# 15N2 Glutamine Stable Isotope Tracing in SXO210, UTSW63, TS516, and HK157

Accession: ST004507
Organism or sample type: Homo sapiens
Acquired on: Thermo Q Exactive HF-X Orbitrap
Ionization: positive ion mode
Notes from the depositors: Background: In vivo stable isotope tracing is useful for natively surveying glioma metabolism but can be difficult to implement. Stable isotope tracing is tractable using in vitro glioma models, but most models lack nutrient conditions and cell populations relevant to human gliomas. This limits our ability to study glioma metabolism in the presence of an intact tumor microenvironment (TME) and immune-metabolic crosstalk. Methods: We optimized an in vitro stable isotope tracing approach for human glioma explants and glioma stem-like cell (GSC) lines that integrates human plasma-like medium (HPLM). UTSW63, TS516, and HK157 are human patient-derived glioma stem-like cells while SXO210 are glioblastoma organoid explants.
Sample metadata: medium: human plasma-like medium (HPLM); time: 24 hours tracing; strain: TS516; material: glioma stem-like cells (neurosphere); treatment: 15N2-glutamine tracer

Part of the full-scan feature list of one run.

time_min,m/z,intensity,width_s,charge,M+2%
6.54,117.067,8.9e6,8,1,-
6.54,118.086,8.5e6,7,1,-
6.62,89.071,8.0e5,53,-,-
6.66,83.060,9.5e5,7,-,-
6.68,239.106,1.6e7,8,1,2
6.68,261.087,4.4e6,8,1,3
6.68,277.061,2.2e6,7,1,5
6.68,299.043,1.5e6,8,1,6
6.68,283.069,1.5e6,9,1,3
6.68,297.158,6.1e5,7,1,-
6.70,140.002,8.2e5,5,-,-
6.72,183.061,5.4e5,18,1,-
6.74,128.953,2.1e6,11,-,-
6.76,181.028,2.6e6,22,1,-
6.76,165.051,2.4e6,21,1,8
6.77,104.992,1.5e6,18,1,-
6.79,140.001,8.2e5,6,1,-
6.79,102.091,3.4e5,12,-,-
6.81,162.112,7.9e7,8,1,-
6.81,199.038,3.2e5,22,-,-
6.83,128.953,1.9e6,15,-,-
6.85,140.001,6.7e5,5,-,-
6.89,182.081,3.7e6,8,1,-
6.89,122.081,8.1e5,26,-,-
6.89,139.050,5.0e5,6,-,-
6.89,165.054,4.0e5,8,1,-
6.91,136.075,6.3e5,8,1,-
6.93,104.992,8.7e5,11,1,-
6.95,83.060,1.0e6,8,-,-
6.95,171.149,4.7e5,29,-,-
7.07,83.060,1.0e6,6,-,-
7.09,104.070,1.2e6,7,1,-
7.11,198.974,3.4e5,6,-,-
7.13,89.071,7.5e5,9,-,-
7.13,100.112,4.2e5,4,-,-
7.19,100.112,3.7e6,4,1,-
7.19,118.086,2.1e6,13,-,-
7.19,113.107,3.2e5,18,1,-
7.21,198.089,3.3e7,8,1,-
7.21,100.112,4.1e6,5,1,-
7.21,220.070,1.8e6,7,1,-
7.21,236.044,6.2e5,7,1,7
7.21,258.026,3.9e5,8,1,-
7.21,242.052,3.7e5,8,-,-
7.23,257.136,9.9e5,7,1,-
7.26,74.096,8.5e5,67,-,-
7.28,80.948,4.4e5,18,-,-
7.32,132.076,1.0e6,4,-,-
7.32,83.060,1.0e6,14,-,-
7.32,155.080,5.2e5,11,-,-
7.34,96.922,5.7e5,22,-,-
7.34,112.895,5.5e5,20,-,-
7.34,119.104,3.7e5,12,-,-
7.36,118.086,2.3e6,49,-,-
7.36,171.148,5.2e5,73,-,-
7.36,80.948,4.1e5,9,-,-
7.38,132.066,1.3e6,8,-,-
7.40,132.066,1.9e6,9,-,-
7.42,132.106,6.0e5,6,-,-
7.44,132.079,3.4e6,13,-,-
7.46,90.055,3.4e6,5,-,-
7.48,258.109,6.9e6,8,1,-
7.48,170.032,3.8e6,10,-,-
7.48,132.048,3.3e6,10,1,-
7.48,132.104,2.1e6,8,1,-
7.48,280.091,1.1e6,8,1,-
7.48,224.846,4.3e5,6,-,-
7.48,207.988,3.8e5,9,-,-
7.50,191.125,1.2e7,10,1,-
7.50,154.058,5.5e6,9,1,-
7.50,263.145,1.7e6,6,-,-
7.50,114.066,1.3e6,9,-,-
7.50,307.109,6.5e5,8,-,-
7.50,329.091,6.0e5,8,-,-
7.50,190.129,5.1e5,7,-,-
7.50,104.107,3.8e5,9,-,-
7.50,323.083,3.6e5,7,-,-
7.52,132.077,4.5e8,6,1,-
7.52,133.080,1.8e7,7,1,-
7.52,90.055,7.2e6,3,-,-
7.52,133.073,2.7e6,8,-,-
7.52,136.048,2.5e6,8,-,-
7.52,192.014,1.3e6,9,-,-
7.52,176.040,1.2e6,10,-,-
7.52,296.065,7.6e5,8,-,-
7.52,345.065,5.7e5,9,-,-
7.52,285.127,5.1e5,8,-,-
7.54,224.847,4.2e5,5,-,-
7.55,132.081,5.6e5,11,-,-
7.57,90.055,2.0e7,3,1,-
7.57,120.065,1.0e7,5,1,-
7.57,83.060,1.1e6,15,-,-
7.59,110.071,1.4e6,5,1,-
7.59,102.055,1.3e6,7,-,-
7.59,74.060,7.3e5,10,-,-
7.59,88.075,5.0e5,21,-,-
7.61,91.052,3.0e6,7,1,-
7.61,164.029,5.6e5,7,-,-
7.61,178.058,4.1e5,7,-,-
7.63,155.080,7.4e5,6,-,-
